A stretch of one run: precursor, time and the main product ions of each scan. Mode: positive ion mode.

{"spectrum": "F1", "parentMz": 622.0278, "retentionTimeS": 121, "mz_values": [188.0708,205.0978,227.9260,246.9202,247.9332,267.9393,415.9705,477.9953,540.0063,622.0294], "intensity_values": [11,10,3,3,3,4,3,3,8,100]}

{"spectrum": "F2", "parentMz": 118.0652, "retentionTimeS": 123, "mz_values": [105.0395,118.0652], "intensity_values": [5,100]}

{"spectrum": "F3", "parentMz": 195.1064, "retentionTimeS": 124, "mz_values": [98.0595,114.0434,121.0296,121.9831,135.0457,151.1192,166.0194,178.0424,179.0838,188.0286], "intensity_values": [62,34,34,36,100,34,36,35,58,48]}

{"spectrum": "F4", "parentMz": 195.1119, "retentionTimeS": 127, "mz_values": [85.0614,89.9639,119.0462,121.8771,131.9982,134.0937,154.9626,170.0493,182.9510,195.1130], "intensity_values": [6,6,6,6,7,15,5,7,7,100]}

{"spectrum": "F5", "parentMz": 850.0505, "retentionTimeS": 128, "mz_values": [196.0161,227.9235,233.9784,236.9545,259.9455,452.8914,521.9988,676.0215,808.0016,850.0427], "intensity_values": [12,20,10,15,11,11,12,10,100,19]}

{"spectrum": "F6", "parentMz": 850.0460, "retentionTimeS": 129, "mz_values": [228.9061,237.9795,245.9344,248.9193,431.9337,472.9254,604.0692,808.0031,809.0142,850.0500], "intensity_values": [14,15,15,16,15,13,13,100,32,23]}

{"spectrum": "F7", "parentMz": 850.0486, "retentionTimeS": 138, "mz_values": [225.9358,227.9246,228.9135,232.9871,317.9272,325.0472,605.0966,808.0067,809.0042,850.0490], "intensity_values": [13,13,16,14,14,21,13,100,25,24]}

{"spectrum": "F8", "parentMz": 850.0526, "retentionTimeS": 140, "mz_values": [137.9943,245.9362,287.1045,331.2314,431.9446,471.9460,675.9878,808.0023,809.0229,850.0590], "intensity_values": [8,9,8,10,15,8,9,100,14,21]}

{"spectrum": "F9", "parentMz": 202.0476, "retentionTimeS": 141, "mz_values": [113.0614,131.0935,141.9569,142.0952,148.9761,156.1646,159.9725,165.0911,169.0328,202.0446], "intensity_values": [15,13,21,19,23,14,15,16,18,100]}

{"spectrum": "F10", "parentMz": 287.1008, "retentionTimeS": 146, "mz_values": [89.0622,136.0619,169.0847,197.1114,199.0277,216.9725,262.9942,281.0029,283.1583,287.1019], "intensity_values": [14,14,12,12,17,17,23,20,13,100]}

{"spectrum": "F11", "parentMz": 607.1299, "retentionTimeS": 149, "mz_values": [199.0751,208.9805,220.0947,255.0641,256.0698,415.9395,431.1042,432.1020,587.3051,607.1290], "intensity_values": [7,4,4,100,30,4,28,6,4,26]}

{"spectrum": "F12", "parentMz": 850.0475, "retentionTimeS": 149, "mz_values": [171.1023,225.0293,228.9081,232.9861,299.9226,431.9364,574.1265,808.0005,809.0019,850.0386], "intensity_values": [12,12,13,30,13,16,14,100,22,15]}

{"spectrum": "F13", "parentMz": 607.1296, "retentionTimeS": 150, "mz_values": [195.0820,255.0651,278.0330,287.0974,431.1012,432.0964,572.1148,588.6671,600.5417,607.1339], "intensity_values": [15,100,11,11,35,11,12,14,14,55]}

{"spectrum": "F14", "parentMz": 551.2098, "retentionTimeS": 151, "mz_values": [234.9704,259.0749,270.0778,287.0999,288.0604,347.0703,445.0095,475.0562,509.0896,526.9873], "intensity_values": [14,14,17,100,12,19,17,15,19,13]}

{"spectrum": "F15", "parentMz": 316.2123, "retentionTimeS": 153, "mz_values": [85.0265,102.0917,116.0004,123.1158,170.9993,171.0992,228.0889,239.2436,245.0693,316.2094], "intensity_values": [20,90,20,54,19,19,20,24,20,100]}

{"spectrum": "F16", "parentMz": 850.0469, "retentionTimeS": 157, "mz_values": [232.9872,244.9273,245.9350,442.9832,515.8990,807.9989,809.0024,810.0044,848.1810,850.0397], "intensity_values": [31,9,12,13,8,100,26,8,11,12]}

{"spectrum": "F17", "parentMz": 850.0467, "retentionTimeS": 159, "mz_values": [181.1051,227.9280,232.9886,250.9957,442.9854,629.5708,655.9847,756.9056,808.0046,850.0501], "intensity_values": [15,14,46,15,46,16,16,14,100,16]}

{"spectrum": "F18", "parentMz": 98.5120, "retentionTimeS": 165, "mz_values": [82.9962,86.0048,87.0038,90.9495,96.0085], "intensity_values": [9,13,100,13,10]}

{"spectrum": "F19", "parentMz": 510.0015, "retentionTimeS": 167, "mz_values": [173.0126,202.0695,255.0658,256.0741,312.9189,335.0257,338.0373,345.1149,368.4132,428.1118], "intensity_values": [16,18,100,24,18,57,16,15,18,17]}

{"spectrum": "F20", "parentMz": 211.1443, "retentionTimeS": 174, "mz_values": [86.0954,109.0718,119.0568,128.0926,146.9614,150.9398,157.9525,175.0777,183.0178,211.1422], "intensity_values": [7,8,12,9,9,9,8,7,8,100]}

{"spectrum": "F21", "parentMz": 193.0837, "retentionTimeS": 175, "mz_values": [108.9890,121.0253,133.9661,153.0744,168.9422,169.9743,171.0204,174.9874,179.0296,193.0866], "intensity_values": [12,13,11,14,8,15,14,13,19,100]}

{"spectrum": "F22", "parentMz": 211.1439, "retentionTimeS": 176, "mz_values": [84.9608,86.0971,100.0601,116.0065,126.9949,154.0722,189.0411,197.1091,202.0668,211.1462], "intensity_values": [15,49,9,12,10,12,12,12,14,100]}

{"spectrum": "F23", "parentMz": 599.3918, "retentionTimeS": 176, "mz_values": [102.0925,123.1164,161.0176,212.9201,215.0568,270.0646,341.9360,385.7239,509.1087,599.3946], "intensity_values": [14,14,10,10,10,16,13,12,14,100]}

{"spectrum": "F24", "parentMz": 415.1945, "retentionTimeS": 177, "mz_values": [81.0681,110.0719,132.1023,149.0573,155.1079,159.0705,202.1051,216.1237,217.1268,400.2393], "intensity_values": [27,34,33,22,22,27,34,100,24,24]}

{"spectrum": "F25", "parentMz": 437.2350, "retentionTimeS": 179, "mz_values": [86.0949,177.9658,220.0846,263.1487,265.0329,353.2294,365.1855,394.2468,435.1774,437.2386], "intensity_values": [12,7,7,14,9,8,9,16,11,100]}

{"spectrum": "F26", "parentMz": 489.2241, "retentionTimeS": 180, "mz_values": [110.0733,120.0791,205.0953,255.0742,257.1388,285.1346,353.1682,401.0177,406.8596,489.2275], "intensity_values": [38,19,20,17,60,85,34,18,18,100]}

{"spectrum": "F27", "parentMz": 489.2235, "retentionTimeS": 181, "mz_values": [110.0701,131.0704,138.0727,189.0869,212.1144,285.1351,318.9977,323.0506,471.2141,489.2305], "intensity_values": [44,22,24,21,29,62,19,18,24,100]}

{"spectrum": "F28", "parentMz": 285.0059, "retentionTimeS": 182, "mz_values": [117.0583,143.0734,158.0841,223.9716,225.9678,238.9996,265.9804,266.9875,267.9779,268.9793], "intensity_values": [21,14,16,21,57,10,22,16,100,19]}

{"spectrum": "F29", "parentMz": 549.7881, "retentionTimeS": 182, "mz_values": [110.0672,115.9598,136.0751,159.0916,170.0926,296.1499,514.4520,526.9926,548.2505,549.7885], "intensity_values": [21,20,23,28,18,23,20,22,19,100]}

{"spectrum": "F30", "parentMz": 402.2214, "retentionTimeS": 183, "mz_values": [86.0947,159.0917,175.1178,229.0512,288.2052,309.1790,343.7242,379.2509,397.7148,397.9794], "intensity_values": [64,78,30,77,100,19,26,23,19,20]}

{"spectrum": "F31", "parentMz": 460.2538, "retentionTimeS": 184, "mz_values": [133.0878,159.0956,198.0269,216.1245,246.1330,285.0734,299.1400,415.1754,431.0968,460.2518], "intensity_values": [9,10,10,16,15,100,11,10,12,33]}

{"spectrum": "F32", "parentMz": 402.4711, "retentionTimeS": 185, "mz_values": [130.0628,160.0943,178.1330,185.0582,229.0501,230.0509,271.1830,288.2033,300.1617,314.1998], "intensity_values": [26,28,21,21,100,28,18,52,16,18]}

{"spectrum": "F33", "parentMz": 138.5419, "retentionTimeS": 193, "mz_values": [79.0214,92.0491,98.9833,100.9469,111.0422,121.0290,136.0076], "intensity_values": [18,9,15,6,15,100,18]}

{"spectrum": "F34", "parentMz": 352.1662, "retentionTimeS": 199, "mz_values": [118.0660,120.0810,121.0841,146.0633,175.0884,188.0714,189.0773,205.0984,306.1505,352.1689], "intensity_values": [11,100,13,6,10,61,11,64,6,78]}

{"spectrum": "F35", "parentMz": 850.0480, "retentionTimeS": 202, "mz_values": [227.9286,238.9577,245.9348,559.0734,677.0194,717.0015,808.0060,809.0010,809.9985,850.0477], "intensity_values": [35,32,25,17,21,18,100,30,27,37]}

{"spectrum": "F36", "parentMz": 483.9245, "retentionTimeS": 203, "mz_values": [86.0959,130.0668,132.1035,142.0659,159.0933,207.0882,245.1840,396.8634,416.2301,477.5827], "intensity_values": [89,19,100,23,31,20,19,19,20,20]}

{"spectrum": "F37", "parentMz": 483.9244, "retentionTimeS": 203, "mz_values": [86.0964,87.0996,132.1010,159.0779,159.0960,279.0802,287.1635,299.1339,398.8493,459.9924], "intensity_values": [100,26,80,29,24,18,16,18,17,17]}

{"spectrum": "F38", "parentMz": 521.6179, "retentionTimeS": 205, "mz_values": [86.0951,111.0725,132.1042,159.0921,170.0610,217.0877,280.9765,365.7318,507.4948,516.2758], "intensity_values": [100,20,92,28,21,30,21,28,22,33]}

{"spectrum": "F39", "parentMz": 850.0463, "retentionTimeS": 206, "mz_values": [135.0646,230.9278,232.9235,246.9973,567.9855,675.9979,808.0005,808.9934,811.1458,850.0518], "intensity_values": [9,12,10,9,12,10,100,16,10,18]}

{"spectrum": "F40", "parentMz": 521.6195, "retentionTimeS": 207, "mz_values": [86.0956,132.0982,257.0826,316.1314,427.0004,498.4994,500.5377,507.5056,508.2884,516.5131], "intensity_values": [100,48,16,20,17,23,16,49,16,23]}

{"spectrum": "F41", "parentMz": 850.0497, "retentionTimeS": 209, "mz_values": [106.8835,246.9169,383.0213,435.0375,439.0017,563.9725,753.5702,791.2730,795.0176,808.0055], "intensity_values": [11,10,12,10,11,23,12,13,12,100]}

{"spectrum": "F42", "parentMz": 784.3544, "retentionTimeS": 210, "mz_values": [129.1041,226.1185,247.0015,249.1206,543.2248,715.5903,717.8570,718.3928,733.7130,784.3575], "intensity_values": [22,16,12,12,11,11,11,11,12,100]}

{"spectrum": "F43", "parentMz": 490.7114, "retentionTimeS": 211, "mz_values": [216.9840,342.9749,373.1421,416.0763,434.1699,434.6783,481.7015,482.1985,485.8500,490.7124], "intensity_values": [11,10,12,12,24,17,14,11,12,100]}

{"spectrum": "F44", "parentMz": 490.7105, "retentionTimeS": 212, "mz_values": [110.0731,160.0928,246.9857,251.1233,313.1030,340.1253,381.6550,434.1735,458.1925,490.7139], "intensity_values": [38,10,10,10,11,15,11,24,9,100]}

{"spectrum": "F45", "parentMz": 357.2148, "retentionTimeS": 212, "mz_values": [81.0711,123.1156,126.0538,143.0941,145.0513,159.0644,202.1085,216.1210,250.1534,357.2151], "intensity_values": [26,14,11,39,10,25,25,19,100,92]}

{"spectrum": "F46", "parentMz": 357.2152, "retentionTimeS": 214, "mz_values": [123.1159,126.0588,143.0930,145.0476,148.9013,202.1083,216.1225,250.1541,277.0499,357.2137], "intensity_values": [25,15,35,30,15,64,64,100,12,84]}

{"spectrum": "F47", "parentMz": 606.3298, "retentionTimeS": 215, "mz_values": [86.0959,157.1116,159.0920,297.1707,361.6822,407.2550,531.7775,541.2855,597.3372,606.3362], "intensity_values": [18,17,22,15,11,12,16,22,11,100]}

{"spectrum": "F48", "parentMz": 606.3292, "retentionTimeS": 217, "mz_values": [159.0915,225.1672,407.2445,441.2239,475.2417,484.2463,484.7395,531.7684,532.7740,606.3287], "intensity_values": [8,12,8,9,11,21,13,15,8,100]}

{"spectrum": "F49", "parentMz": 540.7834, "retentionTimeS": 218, "mz_values": [135.0039,135.0575,228.1398,242.2007,311.2396,364.0588,407.0744,409.1933,498.9891,507.4953], "intensity_values": [25,20,25,25,22,22,26,21,46,100]}

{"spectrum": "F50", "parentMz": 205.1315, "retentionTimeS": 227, "mz_values": [78.9954,99.0568,101.9865,141.0173,151.1140,162.9966,163.1177,178.1222,190.0987,205.1331], "intensity_values": [5,5,4,5,4,6,5,22,5,100]}

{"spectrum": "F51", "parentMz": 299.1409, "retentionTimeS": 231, "mz_values": [169.0921,189.0587,195.0887,197.0746,197.1077,205.0764,225.1059,240.1249,255.1126,271.1429], "intensity_values": [35,35,31,35,41,40,37,100,48,47]}

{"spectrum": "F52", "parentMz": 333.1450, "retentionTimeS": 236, "mz_values": [143.0977,174.0939,190.1106,191.0810,215.0858,215.1133,216.1022,269.1252,315.1315,333.1475], "intensity_values": [32,63,40,94,55,60,49,36,44,100]}

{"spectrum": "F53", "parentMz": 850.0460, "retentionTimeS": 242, "mz_values": [186.8833,194.9909,216.9564,327.0378,414.1707,675.9899,690.5124,711.4532,808.0013,809.0015], "intensity_values": [18,19,20,17,17,48,22,22,100,44]}

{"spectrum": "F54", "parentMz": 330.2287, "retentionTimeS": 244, "mz_values": [109.1021,170.0935,197.0684,226.0768,229.0946,241.0998,255.1093,283.1084,301.1164,330.2294], "intensity_values": [22,16,14,34,28,100,14,88,56,41]}

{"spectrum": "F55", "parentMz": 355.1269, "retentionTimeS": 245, "mz_values": [224.9310,275.0190,279.1126,283.0796,297.1155,298.0743,323.1034,324.1023,345.1103,349.0716], "intensity_values": [14,10,11,10,15,14,100,28,10,10]}

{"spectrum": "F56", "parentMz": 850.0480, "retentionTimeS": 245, "mz_values": [153.9856,175.9881,210.9906,485.2613,566.5368,698.4144,807.9895,808.9992,831.1693,850.0423], "intensity_values": [13,21,13,15,18,13,100,20,15,17]}

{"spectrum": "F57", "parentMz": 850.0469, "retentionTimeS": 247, "mz_values": [129.1008,271.0645,318.0879,319.9308,365.1939,591.0695,675.9689,807.9964,808.9958,850.0463], "intensity_values": [9,9,10,9,11,13,12,100,17,14]}

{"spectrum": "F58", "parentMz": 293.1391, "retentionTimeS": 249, "mz_values": [131.0862,186.1119,211.0838,225.1024,255.1144,279.1417,285.1215,286.1318,287.1460,293.1401], "intensity_values": [36,36,46,28,23,38,36,37,40,100]}

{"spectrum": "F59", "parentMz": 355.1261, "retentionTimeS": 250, "mz_values": [123.1118,149.0529,210.1152,237.1138,255.2172,279.1197,323.0618,323.1007,324.1048,355.1306], "intensity_values": [9,9,9,11,10,23,11,80,19,100]}

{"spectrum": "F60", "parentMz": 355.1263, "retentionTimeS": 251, "mz_values": [215.1438,228.0301,264.0495,279.1121,297.1223,321.9951,323.1012,324.1018,337.0848,355.1308], "intensity_values": [10,11,9,16,12,13,100,20,12,73]}

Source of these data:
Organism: Homo sapiens
Instrument: maXis 4G
Preparation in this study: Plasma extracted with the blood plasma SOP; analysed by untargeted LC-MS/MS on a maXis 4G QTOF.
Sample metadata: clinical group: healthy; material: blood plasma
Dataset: Nobel twin study blood plasma
